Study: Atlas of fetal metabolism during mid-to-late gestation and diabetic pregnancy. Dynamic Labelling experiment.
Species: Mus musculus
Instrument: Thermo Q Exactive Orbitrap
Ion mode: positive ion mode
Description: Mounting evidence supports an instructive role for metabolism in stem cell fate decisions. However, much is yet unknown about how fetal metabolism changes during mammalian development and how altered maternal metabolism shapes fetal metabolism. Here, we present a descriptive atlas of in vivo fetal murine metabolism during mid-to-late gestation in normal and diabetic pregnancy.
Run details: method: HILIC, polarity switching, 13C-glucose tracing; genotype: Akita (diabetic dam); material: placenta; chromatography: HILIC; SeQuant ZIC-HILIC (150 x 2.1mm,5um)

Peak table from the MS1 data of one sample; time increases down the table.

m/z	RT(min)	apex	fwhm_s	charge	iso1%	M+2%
158.9215	8.54	1.7e4	34	-	-	-
112.1079	8.54	1.7e4	44	-	-	-
112.1082	8.54	1.6e4	105	-	-	-
240.9241	8.54	1.5e4	13	-	-	-
743.0443	8.54	1.4e4	20	-	-	-
482.1957	8.54	9.5e3	13	-	-	-
368.0209	8.54	8.8e3	17	-	-	-
115.0486	8.54	8.8e3	14	-	-	-
207.0045	8.54	8.4e3	20	-	-	-
278.9087	8.54	7.8e3	13	-	-	-
398.8379	8.54	5.9e3	23	-	-	-
183.9741	8.54	5.2e3	24	-	-	-
135.0801	8.54	4.2e3	27	-	-	-
447.0654	8.60	6.1e4	17	-	-	-
283.0177	8.60	5.9e4	23	1	12	-
382.8638	8.60	2.1e4	27	-	-	-
561.1949	8.60	1.6e4	17	-	-	-
289.1607	8.60	1.6e4	14	-	-	-
231.0102	8.60	1.2e4	27	-	-	-
377.1440	8.60	1.2e4	33	-	-	-
244.8953	8.60	1.0e4	37	-	-	-
112.0385	8.60	1.0e4	14	-	-	-
354.0342	8.60	9.3e3	75	-	-	-
198.9429	8.60	8.5e3	30	-	-	-
286.0279	8.60	7.0e3	14	-	-	-
219.1333	8.60	6.9e3	30	-	-	-
226.1065	8.60	4.6e3	40	-	-	-
502.8218	8.60	4.1e3	17	-	-	-
140.1066	8.60	3.9e3	34	-	-	-
323.1797	8.65	3.1e4	13	-	-	-
233.1487	8.65	3.0e4	13	-	-	-
178.9921	8.65	2.2e4	13	-	-	-
300.8903	8.65	1.5e4	34	-	-	-
322.8720	8.65	8.3e3	34	-	-	-
289.0378	8.65	7.1e3	17	-	-	-
246.0355	8.65	5.9e3	24	-	-	-
137.0647	8.65	5.5e3	129	-	-	-
117.0909	8.65	4.2e3	79	-	-	-
187.1071	8.65	3.7e3	20	-	-	-
204.1224	8.71	6.3e4	13	-	-	-
126.0217	8.71	5.0e4	13	-	-	-
631.1464	8.71	3.8e4	17	1	29	-
310.1118	8.71	3.0e4	17	-	-	-
204.1336	8.71	2.7e4	20	-	-	-
290.1446	8.71	2.1e4	17	-	-	-
161.1361	8.71	1.7e4	13	-	-	-
140.9943	8.71	1.3e4	17	-	-	-
139.0385	8.71	1.1e4	17	-	-	-
653.1279	8.71	1.1e4	13	-	-	-
83.0859	8.71	9.4e3	118	-	-	-
198.1231	8.71	8.9e3	47	-	-	-
148.0792	8.71	7.0e3	53	-	-	-
249.0457	8.71	6.6e3	27	-	-	-
256.0739	8.71	5.9e3	17	-	-	-
124.1119	8.71	4.5e3	30	-	-	-
237.0148	8.77	2.4e4	17	1	22	-
180.9034	8.77	1.8e4	75	-	-	-
528.0781	8.77	1.4e4	17	-	-	-
116.1433	8.77	1.2e4	20	-	-	-
335.0099	8.77	1.1e4	17	-	-	-
522.0701	8.77	1.1e4	13	-	-	-
285.1198	8.77	1.0e4	27	-	-	-
332.0937	8.77	7.8e3	13	-	-	-
191.0099	8.77	6.7e3	13	-	-	-
101.1155	8.77	6.7e3	98	-	-	-
234.0881	8.77	6.5e3	34	-	-	-
244.0781	8.82	6.0e4	17	-	-	-
273.0357	8.82	4.1e4	23	1	17	-
313.0280	8.82	3.6e4	20	1	17	-
261.1199	8.82	2.7e4	85	-	-	-
219.0258	8.82	2.2e4	13	-	-	-
265.0072	8.82	1.8e4	17	-	-	-
181.0077	8.82	1.3e4	27	-	-	-
252.9918	8.82	1.3e4	27	-	-	-
647.1144	8.82	1.2e4	24	-	-	-
708.2524	8.82	1.2e4	34	-	-	-
303.0462	8.82	1.2e4	31	-	-	-
260.0519	8.82	1.1e4	17	-	-	-
222.0146	8.82	1.1e4	13	-	-	-
284.8875	8.82	1.0e4	72	-	-	-
505.1741	8.82	9.2e3	20	-	-	-
319.1598	8.82	7.1e3	20	-	-	-
236.0805	8.82	5.5e3	78	-	-	-
790.7973	8.82	4.7e3	45	-	-	-
191.0527	8.82	4.6e3	41	-	-	-
262.1498	8.88	3.8e4	17	-	-	-
730.2343	8.88	3.1e4	34	1	30	-
487.1634	8.88	2.7e4	24	1	25	-
119.0850	8.88	5.1e3	13	-	-	-
346.1230	8.88	4.8e3	13	-	-	-
171.0047	8.88	4.6e3	14	-	-	-
856.5325	8.88	4.6e3	17	-	-	-
543.1300	8.93	2.1e4	24	-	-	-
85.0287	8.93	1.5e4	27	-	-	-
286.9890	8.93	1.3e4	17	-	-	-
428.0773	8.93	9.3e3	14	-	-	-
202.0678	8.93	8.0e3	59	-	-	-
730.9811	8.93	6.9e3	14	-	-	-
112.0754	8.93	6.5e3	14	-	-	-
626.9967	8.93	5.1e3	14	-	-	-
343.0384	8.93	5.1e3	20	-	-	-
589.0418	8.99	7.2e4	17	1	23	9
422.0341	8.99	5.2e4	21	1	11	-
611.0234	8.99	4.6e4	21	1	26	-
97.0286	8.99	3.8e4	20	-	-	-
426.9894	8.99	3.1e4	21	-	-	-
298.0513	8.99	1.6e4	14	-	-	-
274.9705	8.99	1.5e4	17	-	-	-
567.0599	8.99	1.4e4	17	-	-	-
738.2425	8.99	1.4e4	20	-	-	-
590.1062	8.99	1.4e4	14	-	-	-
199.0318	8.99	1.4e4	14	-	-	-
633.0048	8.99	1.3e4	17	-	-	-
595.0616	8.99	1.1e4	17	-	-	-
587.0962	8.99	1.0e4	14	-	-	-
404.0935	8.99	9.8e3	14	-	-	-
292.9811	8.99	9.2e3	14	-	-	-
307.0316	8.99	8.5e3	14	-	-	-
592.0515	8.99	7.5e3	14	-	-	-
306.8694	8.99	6.5e3	48	-	-	-
277.0939	8.99	6.3e3	96	-	-	-
80.0498	8.99	5.4e3	881	-	-	-
205.1178	9.05	7.4e4	14	-	-	-
617.9461	9.05	3.2e4	24	-	-	-
102.1278	9.05	2.8e4	27	-	-	-
706.0803	9.05	2.4e4	24	-	-	-
112.1161	9.05	1.8e4	233	-	-	-
617.8207	9.05	1.7e4	24	2	73	-
706.3664	9.05	1.2e4	17	-	-	-
201.0978	9.05	8.5e3	14	-	-	-
790.7235	9.05	7.8e3	48	-	-	-
112.1175	9.05	7.7e3	68	-	-	-
988.1092	9.05	7.2e3	17	-	-	-
823.5914	9.05	7.1e3	14	3	105	-
202.8851	9.05	6.8e3	55	-	-	-
351.1858	9.11	4.2e4	14	-	-	-
289.1606	9.11	3.6e4	14	-	-	-
618.1960	9.11	2.4e4	21	-	-	-
618.0713	9.11	2.3e4	24	-	-	-
706.2227	9.11	1.9e4	21	-	-	-
705.9360	9.11	1.6e4	14	-	-	-
492.2392	9.11	1.6e4	14	-	-	-
538.0811	9.11	1.5e4	14	-	-	-
464.2330	9.11	1.4e4	14	-	-	-
527.9855	9.11	1.2e4	14	-	-	-
424.0011	9.11	7.6e3	14	-	-	-
464.0222	9.11	6.1e3	14	-	-	-
158.1647	9.11	5.3e3	144	-	-	-
575.1506	9.11	4.6e3	14	-	-	-
408.0274	9.16	5.2e4	21	1	10	-
430.0090	9.16	1.9e4	14	-	-	-
506.0039	9.16	1.4e4	14	-	-	-
145.0967	9.16	1.3e4	31	-	-	-
402.0196	9.16	1.1e4	14	-	-	-
265.0549	9.16	1.0e4	35	-	-	-
278.0624	9.16	9.7e3	14	-	-	-
234.0883	9.16	6.1e3	103	-	-	-
197.1530	9.16	4.2e3	27	-	-	-
153.0532	9.16	4.2e3	14	-	-	-
127.0387	9.23	5.1e4	17	-	-	-
98.9843	9.23	4.6e4	21	-	-	-
243.0730	9.23	4.3e4	31	-	-	-
225.0149	9.23	4.1e4	17	-	-	-
304.9996	9.23	3.0e4	21	-	-	-
207.0046	9.23	2.1e4	14	-	-	-
333.0565	9.23	1.1e4	25	-	-	-
326.9813	9.23	7.4e3	28	-	-	-
424.9578	9.23	6.8e3	14	-	-	-
140.0103	9.23	6.6e3	14	-	-	-
175.0820	9.28	6.5e4	17	-	-	-
681.0664	9.28	3.7e4	21	-	-	-
595.9328	9.28	1.8e4	21	2	69	-
952.8907	9.28	9.4e3	28	-	-	-
375.1123	9.28	7.9e3	14	-	-	-
181.1217	9.28	5.2e3	51	-	-	-
204.9220	9.28	4.8e3	49	-	-	-
594.6827	9.28	4.7e3	24	-	-	-
114.1276	9.28	4.5e3	31	-	-	-
277.1017	9.34	7.2e4	14	-	-	-
529.9826	9.34	6.6e4	14	-	-	-
295.1487	9.34	6.2e4	17	1	16	-
520.2511	9.34	4.5e4	17	1	27	-
331.1460	9.34	3.6e4	17	-	-	-
551.9644	9.34	3.1e4	14	-	-	-
297.1739	9.34	3.1e4	17	-	-	-
681.2091	9.34	3.0e4	21	-	-	-
680.9228	9.34	3.0e4	17	-	-	-
147.1123	9.34	2.9e4	21	-	-	-
596.0585	9.34	2.2e4	21	-	-	-
128.0703	9.34	2.2e4	161	-	-	-
596.1844	9.34	2.1e4	21	-	-	-
273.1432	9.34	2.1e4	17	-	-	-
681.4955	9.34	1.7e4	14	-	-	-
794.4090	9.34	1.6e4	21	-	-	-
301.1687	9.34	1.5e4	17	-	-	-
794.2429	9.34	1.4e4	17	-	-	-
189.1228	9.34	1.3e4	17	-	-	-
953.2911	9.34	1.3e4	21	-	-	-
596.3093	9.34	1.2e4	28	-	-	-
312.1742	9.34	1.2e4	14	-	-	-
953.4902	9.34	1.2e4	17	-	-	-
573.9463	9.34	1.1e4	17	-	-	-
526.2711	9.34	9.7e3	17	-	-	-
790.6467	9.34	9.3e3	42	-	-	-
314.1808	9.34	7.4e3	14	-	-	-
680.7794	9.34	7.4e3	32	-	-	-
121.9659	9.34	7.3e3	269	-	-	-
84.0811	9.34	6.0e3	82	-	-	-
225.1226	9.34	5.3e3	31	-	-	-
186.9113	9.40	4.0e4	58	-	-	-
220.9243	9.40	2.1e4	68	-	-	-
340.1804	9.40	2.0e4	14	-	-	-
681.3524	9.40	1.9e4	24	-	-	-
262.1382	9.40	1.6e4	17	-	-	-
274.9091	9.40	1.2e4	35	-	-	-
677.4918	9.40	1.2e4	10	-	-	-
448.9710	9.40	1.2e4	14	-	-	-
953.0911	9.40	1.1e4	38	-	-	-
593.0557	9.40	9.3e3	17	-	-	-
594.5571	9.40	8.8e3	17	-	-	-
592.8051	9.40	8.4e3	17	-	-	-
593.1806	9.40	8.1e3	14	-	-	-
266.8958	9.40	7.6e3	42	-	-	-
143.1174	9.40	5.7e3	44	-	-	-
264.8881	9.40	5.4e3	28	-	-	-
790.4092	9.40	4.3e3	28	-	-	-
130.1223	9.40	3.8e3	69	-	-	-
160.9008	9.40	3.6e3	35	-	-	-
191.1635	9.40	3.2e3	28	-	-	-
144.9270	9.45	4.1e4	55	-	-	-
325.1113	9.45	3.2e4	25	-	-	-
192.0495	9.45	2.8e4	17	-	-	-
234.9167	9.45	2.2e4	38	-	-	-
290.1445	9.45	2.2e4	14	-	-	-
226.9034	9.45	1.8e4	52	-	-	-
168.9455	9.45	1.5e4	48	-	-	-
592.9319	9.45	9.5e3	14	-	-	-
340.8815	9.45	6.1e3	52	-	-	-
250.8908	9.45	5.9e3	38	-	-	-
242.8775	9.45	5.3e3	45	-	-	-
246.9207	9.45	5.2e3	38	-	-	-
252.0242	9.45	3.8e3	21	-	-	-
171.0999	9.45	3.8e3	17	-	-	-
144.1378	9.45	3.7e3	32	-	-	-
621.4410	9.52	5.7e4	18	-	-	-
710.3607	9.52	5.7e4	21	-	-	-
621.5668	9.52	5.2e4	21	-	-	-
827.9182	9.52	4.1e4	21	3	139	-
828.4202	9.52	3.8e4	24	-	-	-
667.2256	9.52	3.8e4	28	1	27	-
993.7030	9.52	3.7e4	18	-	-	-
993.5026	9.52	3.7e4	18	-	-	-
709.6447	9.52	3.7e4	27	1	39	-
209.0680	9.52	2.7e4	52	-	-	-
621.0650	9.52	2.1e4	18	-	-	-
827.7512	9.52	1.9e4	18	1	62	-
445.1629	9.52	1.8e4	55	-	-	-
649.2153	9.52	1.8e4	25	-	-	-
621.8176	9.52	1.6e4	24	-	-	-
242.9063	9.52	1.3e4	58	-	-	-
146.1647	9.52	1.2e4	71	-	-	-
993.1015	9.52	1.2e4	21	-	-	-
711.1890	9.52	1.1e4	21	-	-	-
809.1652	9.52	8.9e3	17	-	-	-
705.1810	9.52	8.7e3	25	-	-	-
831.7479	9.52	8.3e3	17	-	-	-
831.9178	9.52	7.8e3	24	-	-	-
342.1380	9.52	7.4e3	21	-	-	-
234.0640	9.52	6.7e3	62	-	-	-
163.0595	9.52	5.9e3	21	-	-	-
244.9317	9.52	4.3e3	32	-	-	-
141.0654	9.52	3.8e3	79	-	-	-
193.0941	9.57	7.0e4	62	1	9	-
123.0551	9.57	6.8e4	24	1	8	-
621.3161	9.57	6.5e4	21	-	-	-
828.0857	9.57	5.2e4	21	2	58	-
744.0788	9.57	4.6e4	14	1	22	-
621.1906	9.57	4.5e4	21	2	51	-
276.1542	9.57	3.6e4	30	-	-	-
304.1600	9.57	3.6e4	14	-	-	-
993.9032	9.57	3.4e4	18	-	-	-
710.5036	9.57	3.0e4	18	-	-	-
993.3022	9.57	2.8e4	21	1	31	-
994.1046	9.57	1.8e4	18	-	-	-
156.9479	9.57	1.3e4	17	-	-	-
621.9426	9.57	7.5e3	21	-	-	-
232.0397	9.57	4.3e3	38	-	-	-
406.2006	9.57	3.2e3	28	-	-	-
252.9448	9.63	1.8e4	14	-	-	-
146.1171	9.63	1.5e4	30	-	-	-
166.9744	9.63	6.5e3	52	-	-	-
98.9843	9.69	3.2e4	23	-	-	-
221.1486	9.69	3.2e4	20	-	-	-
404.0237	9.69	3.0e4	20	-	-	-
230.9633	9.69	3.0e4	20	-	-	-
140.9943	9.74	5.8e4	17	-	-	-
260.1958	9.74	5.6e4	17	-	-	-
208.9816	9.74	5.3e4	17	-	-	-
327.0782	9.74	2.8e4	10	-	-	-
190.0097	9.74	1.7e4	17	-	-	-
161.1280	9.74	8.4e3	27	-	-	-
305.0967	9.74	8.3e3	14	-	-	-
157.0967	9.74	7.7e3	82	-	-	-
566.0468	9.74	7.3e3	27	-	-	-
790.9519	9.74	5.8e3	14	-	-	-
444.0298	9.80	6.9e4	16	-	-	-
212.1049	9.80	5.5e4	23	-	-	-
190.0493	9.80	3.7e4	934	-	-	-
667.0800	9.80	2.1e4	13	-	-	-
126.0911	9.80	2.0e4	51	-	-	-
794.5765	9.80	1.4e4	16	-	-	-
466.0120	9.80	1.2e4	13	-	-	-
293.0970	9.80	1.2e4	13	-	-	-
384.2198	9.80	1.0e4	24	-	-	-
790.8759	9.80	9.5e3	34	-	-	-
147.0799	9.80	8.7e3	92	-	-	-
150.1120	9.80	8.1e3	69	-	-	-
290.2676	9.80	8.0e3	679	-	-	-
559.1560	9.80	7.9e3	16	-	-	-
112.0756	9.80	7.7e3	30	-	-	-
220.1322	9.80	6.8e3	157	-	-	-
870.3036	9.80	6.6e3	34	-	-	-
433.3292	9.80	6.4e3	904	-	-	-
226.1794	9.80	6.3e3	889	-	-	-
119.0853	9.80	6.2e3	83	-	-	-
225.1226	9.80	5.7e3	30	-	-	-
240.1699	9.80	5.0e3	20	-	-	-
283.1738	9.80	4.8e3	192	-	-	-
113.1184	9.80	4.6e3	134	-	-	-
156.1378	9.80	4.6e3	89	-	-	-
157.1219	9.80	3.9e3	48	-	-	-
276.1947	9.85	7.4e4	813	1	18	-
130.0496	9.85	7.3e4	16	-	-	-
651.1129	9.85	7.1e4	13	1	23	-
755.0874	9.85	6.9e4	13	1	28	-
711.1237	9.85	6.1e4	13	1	27	-
733.1059	9.85	5.9e4	13	1	35	-
679.1023	9.85	5.1e4	16	1	24	-
315.0785	9.85	4.7e4	20	-	-	-
70.5704	9.85	4.6e4	13	-	-	-
275.5663	9.85	4.5e4	13	-	-	-
213.0937	9.85	4.5e4	20	-	-	-
590.0876	9.85	4.2e4	16	-	-	-
298.5690	9.85	4.1e4	13	-	-	-
136.0212	9.85	4.1e4	955	-	-	-
144.9817	9.85	3.6e4	386	-	-	-
194.1169	9.85	3.4e4	125	-	-	-
338.3401	9.85	3.0e4	271	1	34	-
348.0690	9.85	2.9e4	20	-	-	-
892.2871	9.85	2.9e4	20	1	30	-
262.0497	9.85	2.7e4	16	-	-	-
190.1068	9.85	2.7e4	146	-	-	-
777.0689	9.85	2.6e4	17	-	-	-
142.0859	9.85	2.4e4	34	-	-	-
134.0444	9.85	2.1e4	17	-	-	-
168.0684	9.85	2.0e4	171	-	-	-
159.1123	9.85	1.9e4	27	-	-	-
484.2749	9.85	1.7e4	13	-	-	-
154.0858	9.85	1.7e4	20	-	-	-
824.2434	9.85	1.5e4	13	-	-	-
853.0542	9.85	1.5e4	13	-	-	-
228.1949	9.85	1.5e4	665	-	-	-
185.0762	9.85	1.5e4	20	-	-	-
875.0368	9.85	1.4e4	13	-	-	-
669.0753	9.85	1.3e4	13	-	-	-
701.0832	9.85	1.2e4	20	-	-	-
222.1118	9.85	1.0e4	158	-	-	-
423.1814	9.85	9.4e3	16	-	-	-
179.0632	9.85	8.4e3	370	-	-	-
153.1018	9.85	8.2e3	17	-	-	-
176.0913	9.85	7.4e3	17	-	-	-
218.1096	9.85	7.1e3	187	-	-	-
228.1225	9.85	6.9e3	27	-	-	-
215.1634	9.85	6.9e3	24	-	-	-
160.9664	9.85	6.3e3	75	-	-	-
230.0949	9.85	5.6e3	13	-	-	-
199.0959	9.85	5.5e3	27	-	-	-
193.1580	9.85	4.9e3	141	-	-	-
140.1066	9.85	4.8e3	75	-	-	-
110.1045	9.85	4.5e3	27	-	-	-
186.0867	9.85	4.0e3	127	-	-	-
556.1359	9.90	6.7e4	13	-	-	-
400.1439	9.90	4.0e4	17	-	-	-
313.0629	9.90	3.5e4	13	-	-	-
278.5715	9.90	3.5e4	10	-	-	-
846.3051	9.90	3.2e4	20	1	42	-
829.2788	9.90	2.6e4	23	1	33	-
279.0922	9.90	2.3e4	692	-	-	-
562.1957	9.90	2.3e4	10	-	-	-
664.1342	9.90	1.4e4	10	-	-	-
144.9925	9.90	1.2e4	133	-	-	-
642.1513	9.90	1.1e4	13	-	-	-
578.1174	9.90	1.1e4	14	-	-	-
160.0964	9.90	9.4e3	165	-	-	-
153.1269	9.90	6.3e3	108	-	-	-
226.1065	9.90	5.7e3	51	-	-	-
971.2072	9.90	5.4e3	13	-	-	-
73.0652	9.90	4.9e3	41	-	-	-
220.8862	9.90	4.9e3	20	-	-	-
310.3091	9.90	4.7e3	85	-	-	-
